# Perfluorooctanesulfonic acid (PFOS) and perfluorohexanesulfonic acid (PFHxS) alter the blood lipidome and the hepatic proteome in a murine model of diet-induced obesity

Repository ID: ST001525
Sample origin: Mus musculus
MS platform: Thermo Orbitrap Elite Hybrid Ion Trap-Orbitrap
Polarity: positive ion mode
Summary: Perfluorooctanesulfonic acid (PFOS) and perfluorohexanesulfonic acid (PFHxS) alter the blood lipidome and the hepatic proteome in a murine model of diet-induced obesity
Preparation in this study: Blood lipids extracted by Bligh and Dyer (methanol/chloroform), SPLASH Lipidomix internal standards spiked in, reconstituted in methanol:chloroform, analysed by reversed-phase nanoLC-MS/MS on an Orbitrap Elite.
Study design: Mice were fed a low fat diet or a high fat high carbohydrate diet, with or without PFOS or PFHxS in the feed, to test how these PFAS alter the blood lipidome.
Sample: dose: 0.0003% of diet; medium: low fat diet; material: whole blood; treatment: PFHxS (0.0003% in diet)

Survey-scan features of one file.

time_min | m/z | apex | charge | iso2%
40.03 | 401.021 | 6.3e3 | - | -
40.03 | 394.162 | 4.4e3 | - | -
40.03 | 667.175 | 3.7e3 | - | -
40.03 | 856.205 | 2.8e3 | 1 | -
40.03 | 659.396 | 2.2e3 | - | -
40.03 | 669.172 | 1.6e3 | - | -
40.03 | 372.145 | 1.6e3 | - | -
40.03 | 460.987 | 1.4e3 | - | -
40.03 | 736.574 | 9.8e2 | - | -
40.08 | 761.200 | 3.8e3 | - | -
40.08 | 457.083 | 1.6e3 | - | -
40.08 | 653.142 | 1.5e3 | - | -
40.08 | 924.268 | 1.3e3 | - | -
40.08 | 354.633 | 9.9e2 | - | -
40.08 | 355.393 | 9.6e2 | - | -
40.08 | 404.944 | 9.5e2 | - | -
40.08 | 355.383 | 8.1e2 | - | -
40.08 | 640.631 | 8.0e2 | - | -
40.12 | 567.273 | 2.5e3 | - | -
40.12 | 623.335 | 2.2e3 | - | -
40.12 | 439.125 | 1.1e3 | - | -
40.12 | 710.166 | 8.7e2 | - | -
40.12 | 468.103 | 8.6e2 | - | -
40.18 | 607.389 | 4.5e3 | - | -
40.18 | 1152.281 | 1.9e3 | 1 | -
40.18 | 537.534 | 1.6e3 | - | -
40.18 | 354.675 | 1.4e3 | - | -
40.18 | 1074.305 | 1.3e3 | 1 | -
40.18 | 1077.261 | 1.1e3 | - | -
40.18 | 409.272 | 9.1e2 | - | -
40.18 | 386.306 | 8.8e2 | - | -
40.18 | 875.200 | 7.8e2 | - | -
40.18 | 354.590 | 7.7e2 | - | -
40.25 | 420.992 | 2.8e3 | - | -
40.25 | 652.144 | 2.5e3 | - | -
40.25 | 663.428 | 2.0e3 | - | -
40.25 | 619.401 | 2.0e3 | - | -
40.25 | 433.047 | 1.4e3 | - | -
40.25 | 930.225 | 1.3e3 | - | -
40.25 | 610.985 | 1.3e3 | - | -
40.25 | 465.128 | 1.0e3 | - | -
40.25 | 397.310 | 9.0e2 | - | -
40.25 | 982.276 | 8.9e2 | - | -
40.30 | 404.961 | 5.6e3 | - | -
40.30 | 447.099 | 4.2e3 | 1 | -
40.30 | 369.125 | 3.7e3 | - | -
40.30 | 1007.240 | 2.5e3 | - | -
40.30 | 575.375 | 1.9e3 | - | -
40.30 | 639.071 | 1.5e3 | - | -
40.30 | 354.685 | 1.3e3 | - | -
40.30 | 355.371 | 1.2e3 | - | -
40.30 | 355.575 | 1.1e3 | - | -
40.30 | 815.511 | 9.3e2 | - | -
40.30 | 354.815 | 8.6e2 | - | -
40.30 | 1079.261 | 8.3e2 | - | -
40.30 | 354.478 | 7.0e2 | - | -
40.34 | 665.458 | 2.1e3 | - | -
40.34 | 531.349 | 1.9e3 | - | -
40.34 | 1003.283 | 1.6e3 | - | -
40.34 | 771.485 | 1.3e3 | - | -
40.34 | 354.702 | 1.1e3 | - | -
40.34 | 705.477 | 7.4e2 | - | -
40.38 | 487.323 | 1.6e3 | - | -
40.38 | 565.333 | 1.2e3 | - | -
40.38 | 1154.280 | 1.2e3 | - | -
40.38 | 379.300 | 8.4e2 | - | -
40.42 | 521.117 | 7.7e3 | 1 | 20
40.42 | 683.432 | 2.9e3 | 1 | -
40.42 | 727.458 | 1.9e3 | 1 | -
40.42 | 443.298 | 1.7e3 | - | -
40.42 | 355.455 | 1.1e3 | - | -
40.42 | 449.096 | 9.6e2 | - | -
40.42 | 369.049 | 7.2e2 | - | -
40.42 | 355.613 | 6.4e2 | - | -
40.42 | 704.210 | 6.1e2 | - | -
40.44 | 399.272 | 1.6e3 | - | -
40.44 | 433.256 | 1.5e3 | - | -
40.44 | 477.282 | 1.3e3 | - | -
40.44 | 521.307 | 1.3e3 | - | -
40.44 | 389.230 | 1.1e3 | - | -
40.44 | 661.451 | 9.8e2 | - | -
40.44 | 617.425 | 9.6e2 | - | -
40.44 | 573.399 | 7.8e2 | - | -
40.44 | 637.147 | 7.6e2 | - | -
40.44 | 427.074 | 6.9e2 | - | -
40.47 | 595.380 | 5.7e3 | 1 | -
40.47 | 639.406 | 4.2e3 | 1 | -
40.47 | 506.086 | 2.2e3 | - | -
40.47 | 415.321 | 1.7e3 | - | -
40.47 | 634.452 | 1.1e3 | - | -
40.47 | 459.329 | 9.9e2 | - | -
40.47 | 354.779 | 9.8e2 | - | -
40.47 | 386.969 | 9.3e2 | - | -
40.47 | 355.420 | 8.3e2 | - | -
40.50 | 1001.285 | 5.7e3 | - | -
40.50 | 462.948 | 3.5e3 | - | -
40.50 | 1148.324 | 2.7e3 | - | -
40.50 | 590.424 | 1.4e3 | - | -
40.50 | 603.156 | 1.1e3 | - | -
40.50 | 354.545 | 8.8e2 | - | -
40.50 | 640.072 | 8.1e2 | 3 | -
40.50 | 1296.362 | 6.0e2 | - | -
40.55 | 551.354 | 8.6e3 | 1 | -
40.55 | 371.276 | 3.7e3 | - | -
40.55 | 415.303 | 2.9e3 | - | -
40.55 | 409.115 | 2.3e3 | - | -
40.55 | 364.082 | 1.4e3 | - | -
40.55 | 355.479 | 1.2e3 | - | -
40.55 | 355.377 | 9.0e2 | - | -
40.55 | 492.034 | 7.1e2 | - | -
40.55 | 469.329 | 6.2e2 | - | -
40.59 | 365.113 | 7.9e3 | 1 | -
40.59 | 552.330 | 2.2e3 | - | -
40.59 | 432.068 | 1.7e3 | - | -
40.59 | 355.545 | 1.1e3 | - | -
40.59 | 532.099 | 9.9e2 | - | -
40.59 | 529.372 | 9.1e2 | - | -
40.59 | 441.321 | 9.0e2 | - | -
40.59 | 355.443 | 8.4e2 | - | -
40.59 | 405.978 | 6.1e2 | - | -
40.64 | 425.215 | 5.3e3 | - | -
40.64 | 375.251 | 4.9e3 | - | -
40.64 | 471.097 | 3.4e3 | 1 | 21
40.64 | 402.987 | 3.3e3 | - | -
40.64 | 354.661 | 1.2e3 | - | -
40.64 | 355.351 | 1.1e3 | - | -
40.64 | 354.709 | 9.6e2 | - | -
40.70 | 354.689 | 1.3e3 | - | -
40.70 | 355.483 | 1.3e3 | - | -
40.70 | 354.589 | 8.7e2 | - | -
40.70 | 565.565 | 6.5e2 | - | -
40.77 | 398.082 | 1.8e3 | - | -
40.77 | 355.389 | 1.2e3 | - | -
40.77 | 354.814 | 9.3e2 | - | -
40.77 | 355.493 | 9.3e2 | - | -
40.77 | 355.576 | 7.8e2 | - | -
40.77 | 385.960 | 6.8e2 | - | -
40.81 | 355.501 | 1.6e3 | - | -
40.81 | 354.746 | 1.0e3 | - | -
40.81 | 354.763 | 9.5e2 | - | -
40.86 | 378.222 | 1.6e3 | - | -
40.86 | 354.737 | 1.1e3 | - | -
40.90 | 419.201 | 3.6e3 | 1 | -
40.90 | 381.261 | 1.1e3 | - | -
40.90 | 567.068 | 6.1e2 | - | -
40.95 | 496.200 | 7.0e3 | 1 | 11
40.95 | 355.598 | 1.0e3 | - | -
40.95 | 522.117 | 8.3e2 | - | -
40.95 | 478.190 | 6.9e2 | - | -
41.02 | 355.465 | 1.7e3 | - | -
41.07 | 354.713 | 1.0e3 | - | -
41.07 | 355.629 | 6.7e2 | - | -
41.07 | 355.372 | 6.5e2 | - | -
41.07 | 355.806 | 6.4e2 | - | -
41.07 | 877.178 | 6.4e2 | - | -
41.11 | 873.200 | 2.7e3 | 1 | -
41.15 | 363.022 | 1.8e3 | - | -
41.15 | 386.306 | 1.4e3 | - | -
41.20 | 595.136 | 4.0e3 | 1 | 29
41.20 | 667.175 | 3.6e3 | 1 | 32
41.20 | 654.124 | 1.2e3 | - | -
41.20 | 655.121 | 9.4e2 | - | -
41.20 | 712.127 | 7.9e2 | - | -
41.20 | 787.109 | 7.4e2 | - | -
41.20 | 698.059 | 6.7e2 | - | -
41.20 | 654.143 | 6.1e2 | - | -
41.23 | 760.200 | 6.5e3 | - | -
41.23 | 593.156 | 4.3e3 | 1 | 31
41.23 | 725.162 | 3.7e3 | 1 | -
41.23 | 850.250 | 3.7e3 | 1 | 53
41.23 | 1002.285 | 3.3e3 | - | -
41.23 | 1146.325 | 2.9e3 | 1 | -
41.23 | 353.344 | 2.9e3 | - | -
41.23 | 453.140 | 2.1e3 | - | -
41.23 | 470.081 | 2.0e3 | - | -
41.23 | 1072.306 | 1.5e3 | 1 | -
41.23 | 703.213 | 1.0e3 | 1 | -
41.23 | 566.053 | 8.4e2 | - | -
41.23 | 728.160 | 8.3e2 | - | -
41.23 | 801.160 | 7.2e2 | - | -
41.23 | 1004.284 | 7.1e2 | - | -
41.31 | 554.175 | 3.8e3 | 1 | 31
41.31 | 833.240 | 3.3e3 | 1 | -
41.31 | 436.173 | 2.5e3 | - | -
41.31 | 1149.324 | 2.1e3 | 1 | -
41.31 | 354.648 | 1.6e3 | - | -
41.31 | 354.753 | 1.4e3 | - | -
41.31 | 355.456 | 1.4e3 | - | -
41.31 | 982.277 | 1.2e3 | - | -
41.31 | 355.450 | 1.1e3 | - | -
41.31 | 1294.364 | 8.1e2 | 1 | 96
41.31 | 537.148 | 7.7e2 | - | -
41.31 | 1220.345 | 7.0e2 | 1 | -
41.31 | 355.714 | 6.9e2 | - | -
41.34 | 355.587 | 1.0e3 | - | -
41.34 | 354.759 | 8.4e2 | - | -
41.34 | 355.608 | 7.3e2 | - | -
41.38 | 354.632 | 1.2e3 | - | -
41.38 | 564.127 | 6.4e2 | - | -
41.41 | 522.136 | 1.9e3 | - | -
41.41 | 354.654 | 1.7e3 | - | -
41.41 | 354.707 | 1.2e3 | - | -
41.41 | 355.618 | 7.2e2 | - | -
41.41 | 1079.262 | 6.0e2 | - | -
41.45 | 354.711 | 1.2e3 | - | -
41.45 | 355.361 | 1.2e3 | - | -
41.45 | 406.225 | 6.2e2 | - | -
41.47 | 355.441 | 1.5e3 | - | -
41.47 | 434.087 | 1.0e3 | - | -
41.47 | 354.694 | 9.7e2 | - | -
41.47 | 1155.279 | 6.3e2 | - | -
41.53 | 970.245 | 1.8e3 | - | -
41.53 | 354.594 | 1.3e3 | - | -
41.53 | 354.601 | 1.2e3 | - | -
41.57 | 355.506 | 1.5e3 | - | -
41.57 | 355.398 | 1.0e3 | - | -
41.57 | 355.637 | 9.5e2 | - | -
41.57 | 1008.240 | 8.9e2 | - | -
41.57 | 355.642 | 8.6e2 | - | -
41.57 | 983.276 | 6.2e2 | - | -
41.61 | 980.277 | 1.7e3 | 1 | -
41.61 | 354.642 | 1.3e3 | - | -
41.61 | 355.555 | 1.1e3 | - | -
41.61 | 355.546 | 9.9e2 | - | -
41.61 | 355.345 | 8.5e2 | 3 | -
41.61 | 821.208 | 7.0e2 | - | -
41.61 | 876.180 | 6.6e2 | 1 | -
41.64 | 354.671 | 1.3e3 | - | -
41.64 | 354.619 | 1.3e3 | - | -
41.64 | 589.960 | 9.4e2 | - | -
41.64 | 561.397 | 7.4e2 | - | -
41.64 | 355.567 | 6.4e2 | - | -
41.68 | 742.195 | 4.5e3 | - | -
41.68 | 385.293 | 2.9e3 | - | -
41.68 | 469.117 | 2.3e3 | - | -
41.68 | 355.356 | 2.1e3 | - | -
41.68 | 507.101 | 2.1e3 | - | -
41.68 | 354.635 | 2.0e3 | - | -
41.68 | 570.190 | 1.7e3 | - | -
41.68 | 1043.265 | 1.6e3 | - | -
41.68 | 355.466 | 1.5e3 | - | -
41.68 | 727.162 | 1.5e3 | - | -
41.68 | 354.677 | 1.5e3 | - | -
41.68 | 744.192 | 1.4e3 | 1 | -
41.68 | 355.532 | 1.4e3 | - | -
41.68 | 354.740 | 1.3e3 | - | -
41.68 | 634.649 | 1.2e3 | - | -
41.68 | 466.244 | 1.1e3 | - | -
41.68 | 411.096 | 1.0e3 | - | -
41.68 | 354.551 | 9.6e2 | - | -
41.68 | 1025.215 | 8.8e2 | - | -
41.68 | 787.109 | 8.3e2 | - | -
41.68 | 713.090 | 8.2e2 | - | -
41.68 | 971.244 | 8.1e2 | - | -
41.68 | 370.122 | 7.7e2 | - | -
41.68 | 384.335 | 7.7e2 | - | -
41.68 | 1024.240 | 7.2e2 | - | -
41.68 | 355.731 | 7.0e2 | - | -
41.68 | 437.177 | 6.5e2 | - | -
41.68 | 729.141 | 6.5e2 | - | -
41.68 | 801.160 | 6.1e2 | 1 | -
41.76 | 401.021 | 3.9e3 | - | -
41.76 | 355.484 | 1.9e3 | - | -
41.76 | 354.803 | 1.8e3 | - | -
41.76 | 639.627 | 1.7e3 | 1 | -
41.76 | 355.332 | 1.6e3 | - | -
41.76 | 565.565 | 1.4e3 | - | -
41.76 | 354.773 | 1.4e3 | - | -
41.76 | 413.324 | 1.1e3 | - | -
41.76 | 354.532 | 9.6e2 | - | -
41.76 | 355.653 | 9.2e2 | - | -
41.76 | 501.375 | 8.5e2 | - | -
41.76 | 356.491 | 7.7e2 | - | -
41.76 | 684.007 | 7.1e2 | - | -
41.76 | 836.237 | 6.4e2 | - | -
41.76 | 545.401 | 6.1e2 | - | -
41.82 | 468.144 | 7.7e3 | 1 | -
41.82 | 354.649 | 1.5e3 | - | -
41.82 | 354.659 | 1.5e3 | - | -
41.82 | 354.564 | 9.7e2 | - | -
41.82 | 355.646 | 8.3e2 | - | -
41.82 | 354.478 | 6.8e2 | - | -
41.87 | 411.172 | 1.4e3 | - | -
41.87 | 354.733 | 1.3e3 | - | -
41.87 | 354.579 | 1.1e3 | - | -
41.87 | 354.719 | 1.0e3 | - | -
41.87 | 355.592 | 9.1e2 | - | -
41.87 | 549.057 | 6.6e2 | - | -
41.91 | 354.700 | 1.2e3 | - | -
41.91 | 369.990 | 6.3e2 | - | -
41.91 | 400.312 | 6.1e2 | - | -
41.96 | 354.609 | 2.0e3 | - | -
41.96 | 354.629 | 1.5e3 | - | -
41.96 | 355.534 | 1.3e3 | - | -
41.96 | 354.623 | 1.2e3 | - | -
41.96 | 356.602 | 7.5e2 | - | -
41.96 | 356.573 | 6.1e2 | - | -
42.00 | 354.557 | 1.1e3 | - | -
42.04 | 636.147 | 3.2e3 | - | -
42.04 | 389.112 | 1.7e3 | - | -
42.04 | 355.415 | 1.2e3 | - | -
42.04 | 354.193 | 1.0e3 | 3 | -
42.04 | 354.518 | 7.4e2 | - | -
42.04 | 355.672 | 6.6e2 | - | -
42.06 | 354.760 | 1.4e3 | - | -
42.06 | 354.574 | 1.1e3 | - | -
42.06 | 355.628 | 9.2e2 | - | -
42.06 | 355.763 | 7.4e2 | - | -
42.06 | 354.470 | 6.0e2 | - | -
42.09 | 354.727 | 1.7e3 | 1 | -
42.09 | 355.460 | 1.5e3 | - | -
42.09 | 355.380 | 1.4e3 | 3 | -
42.09 | 354.765 | 1.4e3 | 1 | -
42.09 | 354.599 | 1.3e3 | - | -
42.09 | 355.410 | 1.2e3 | 3 | -
42.09 | 355.564 | 1.1e3 | - | -
42.09 | 354.558 | 8.7e2 | - | -
42.11 | 355.446 | 1.6e3 | 1 | -
42.11 | 355.490 | 1.4e3 | - | -
42.15 | 355.666 | 1.1e3 | - | -
42.15 | 355.405 | 1.1e3 | 3 | -
42.18 | 425.288 | 7.9e3 | 1 | -
42.18 | 354.814 | 1.8e3 | - | -
42.18 | 355.494 | 1.6e3 | 1 | -
42.18 | 354.801 | 1.6e3 | - | -
42.18 | 354.773 | 1.4e3 | - | -
42.18 | 485.113 | 1.2e3 | - | -
42.18 | 355.611 | 7.4e2 | - | -
42.18 | 355.801 | 6.3e2 | - | -
42.18 | 408.233 | 6.2e2 | - | -
42.22 | 378.222 | 1.4e3 | - | -
42.22 | 354.568 | 1.1e3 | - | -
42.22 | 355.569 | 1.0e3 | - | -
42.22 | 367.376 | 6.5e2 | - | -
42.24 | 353.344 | 2.3e3 | 1 | 67
42.24 | 355.374 | 1.4e3 | - | -
42.24 | 355.558 | 1.3e3 | 1 | -
42.24 | 354.586 | 1.2e3 | - | -
42.24 | 529.138 | 7.0e2 | - | -
42.24 | 355.774 | 6.3e2 | - | -
42.32 | 595.154 | 1.4e3 | - | -
42.32 | 355.368 | 1.2e3 | - | -
42.32 | 354.777 | 1.0e3 | - | -
42.32 | 352.959 | 7.2e2 | - | -
42.36 | 593.156 | 5.6e3 | - | -
42.36 | 628.193 | 2.0e3 | - | -
42.36 | 354.642 | 9.6e2 | - | -
42.36 | 355.806 | 9.3e2 | - | -
42.36 | 654.123 | 8.9e2 | - | -
42.36 | 712.111 | 8.0e2 | - | -
42.36 | 355.633 | 7.6e2 | - | -
42.36 | 355.614 | 6.9e2 | - | -
42.38 | 744.192 | 1.0e3 | - | -
42.38 | 355.346 | 9.4e2 | - | -
42.38 | 355.640 | 6.5e2 | - | -
42.42 | 355.522 | 1.9e3 | - | -
42.42 | 354.622 | 1.6e3 | - | -
42.42 | 355.452 | 1.3e3 | 1 | -
42.42 | 355.577 | 1.2e3 | - | -
42.42 | 355.621 | 1.1e3 | - | -
42.42 | 354.593 | 1.0e3 | - | -
42.42 | 356.538 | 7.2e2 | - | -
42.42 | 355.627 | 6.6e2 | - | -
42.44 | 355.394 | 1.8e3 | - | -
42.44 | 354.712 | 1.7e3 | - | -
42.44 | 354.685 | 1.3e3 | - | -
42.44 | 355.440 | 1.3e3 | - | -
42.44 | 355.420 | 1.3e3 | - | -
42.44 | 354.722 | 1.2e3 | - | -
42.44 | 537.227 | 8.5e2 | - | -
42.49 | 355.597 | 1.4e3 | - | -
42.49 | 354.540 | 1.2e3 | - | -
42.49 | 354.785 | 1.2e3 | - | -
42.49 | 354.703 | 1.0e3 | - | -
42.49 | 354.792 | 8.2e2 | - | -
42.52 | 355.516 | 1.8e3 | - | -
42.52 | 354.692 | 1.4e3 | - | -
42.52 | 355.401 | 1.2e3 | - | -
42.52 | 356.516 | 8.3e2 | - | -
42.58 | 354.749 | 1.4e3 | - | -
42.58 | 355.486 | 1.3e3 | - | -
42.58 | 355.602 | 9.9e2 | - | -
42.58 | 354.523 | 9.4e2 | - | -
42.62 | 354.780 | 1.9e3 | 1 | -
42.62 | 354.612 | 1.6e3 | - | -
42.62 | 355.429 | 1.5e3 | - | -
42.62 | 355.362 | 1.4e3 | 3 | -
42.62 | 355.590 | 1.2e3 | - | -
42.62 | 354.574 | 1.2e3 | - | -
42.62 | 355.528 | 1.2e3 | - | -
42.62 | 354.532 | 1.1e3 | - | -
42.62 | 354.796 | 9.3e2 | - | -
42.62 | 355.608 | 8.5e2 | - | -
42.62 | 523.132 | 7.2e2 | - | -
42.71 | 436.172 | 2.8e3 | - | -
42.71 | 589.961 | 1.2e3 | - | -
42.71 | 473.023 | 6.6e2 | - | -
42.78 | 799.181 | 7.8e3 | 1 | 53
42.78 | 623.040 | 6.2e3 | - | -
42.78 | 832.239 | 4.9e3 | - | -
